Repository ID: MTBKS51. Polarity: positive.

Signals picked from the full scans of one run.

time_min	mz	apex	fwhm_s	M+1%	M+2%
17.21	651.652	1.4e2	7	-	-
17.21	766.551	1.2e2	4	-	-
17.21	383.336	1.2e2	10	-	-
17.21	335.278	1.1e2	8	-	-
17.21	665.475	9.2e1	6	-	-
17.21	685.438	8.9e1	4	-	-
17.21	741.652	7.2e1	6	-	-
17.21	707.502	7.1e1	4	-	-
17.21	744.728	7.1e1	11	-	-
17.21	790.593	6.9e1	5	-	-
17.21	754.696	6.5e1	7	-	-
17.22	626.556	1.9e2	6	-	-
17.22	446.367	1.3e2	6	-	-
17.22	689.555	1.0e2	5	-	-
17.22	693.705	7.3e1	11	-	-
17.22	352.310	7.1e1	11	-	-
17.22	416.316	7.1e1	7	-	-
17.22	497.391	6.9e1	4	-	-
17.22	732.726	6.9e1	12	-	-
17.22	404.323	6.4e1	4	-	-
17.23	629.563	1.7e2	6	-	-
17.23	423.358	1.7e2	6	-	-
17.23	658.518	1.6e2	5	-	-
17.23	700.551	1.1e2	5	-	-
17.23	619.461	8.7e1	3	-	-
17.23	427.404	8.5e1	6	-	-
17.23	432.354	8.4e1	9	-	-
17.23	690.668	1.9e2	4	-	-
17.23	596.499	1.5e2	10	-	-
17.23	685.597	1.4e2	5	-	-
17.23	583.485	1.3e2	9	-	-
17.23	704.700	1.3e2	7	-	-
17.23	677.658	1.2e2	3	-	-
17.23	639.536	1.2e2	6	-	-
17.23	528.549	9.6e1	30	-	-
17.23	617.477	9.3e1	6	-	-
17.23	414.406	7.1e1	9	-	-
17.23	413.393	6.4e1	6	-	-
17.23	313.244	5.0e1	3	-	-
17.24	498.406	1.9e2	23	-	-
17.24	696.620	1.6e2	4	-	-
17.24	569.582	1.5e2	16	-	-
17.24	740.663	1.1e2	6	-	-
17.24	694.707	9.9e1	9	-	-
17.24	725.620	9.1e1	4	-	-
17.24	511.399	9.0e1	11	-	-
17.24	626.654	8.8e1	5	-	-
17.25	512.415	1.7e2	73	-	-
17.25	666.682	1.4e2	9	-	-
17.25	394.343	1.3e2	50	-	-
17.25	597.499	1.3e2	10	-	-
17.25	471.372	1.2e2	12	-	-
17.26	613.520	1.8e2	8	-	-
17.26	405.325	1.5e2	11	-	-
17.26	655.563	1.3e2	9	-	-
17.26	397.351	1.3e2	13	-	-
17.26	669.587	1.3e2	12	-	-
17.26	456.451	1.2e2	39	-	-
17.26	425.387	1.1e2	3	-	-
17.26	411.371	1.1e2	4	-	-
17.26	485.491	6.1e1	9	-	-
17.27	487.391	1.9e2	54	-	-
17.27	654.593	1.7e2	4	-	-
17.27	597.612	1.6e2	39	-	-
17.27	515.427	1.5e2	4	-	-
17.27	420.353	1.4e2	39	-	-
17.27	555.459	1.3e2	3	-	-
17.27	556.579	1.0e2	11	-	-
17.27	687.655	9.2e1	4	-	-
17.27	705.520	6.9e1	5	-	-
17.28	485.391	1.9e2	17	-	-
17.28	652.668	1.9e2	14	-	-
17.28	714.643	1.6e2	4	-	-
17.28	651.660	1.4e2	3	-	-
17.28	610.521	1.3e2	7	-	-
17.28	553.440	9.7e1	6	-	-
17.28	431.335	8.6e1	15	-	-
17.28	432.362	7.7e1	4	-	-
17.28	703.683	7.0e1	6	-	-
17.28	917.732	6.4e1	6	-	-
17.28	1028.901	6.1e1	5	-	-
17.28	663.648	1.6e2	11	-	-
17.28	514.435	1.6e2	8	-	-
17.28	442.436	1.1e2	17	-	-
17.29	627.545	1.6e2	8	-	-
17.29	405.322	1.4e2	17	-	-
17.29	527.541	1.2e2	18	-	-
17.29	542.566	1.0e2	7	-	-
17.29	746.570	9.7e1	11	-	-
17.29	103.961	4.6e1	3	-	-
17.30	712.626	1.7e2	5	62	-
17.30	470.463	1.4e2	3	-	-
17.30	698.220	1.3e2	7	51	-
17.30	624.536	1.2e2	4	-	-
17.30	429.319	1.2e2	4	-	-
17.30	706.701	1.1e2	9	-	-
17.30	639.663	1.0e2	12	-	-
17.30	665.679	9.4e1	4	-	-
17.30	609.509	9.1e1	3	-	-
17.30	428.421	9.0e1	17	-	-
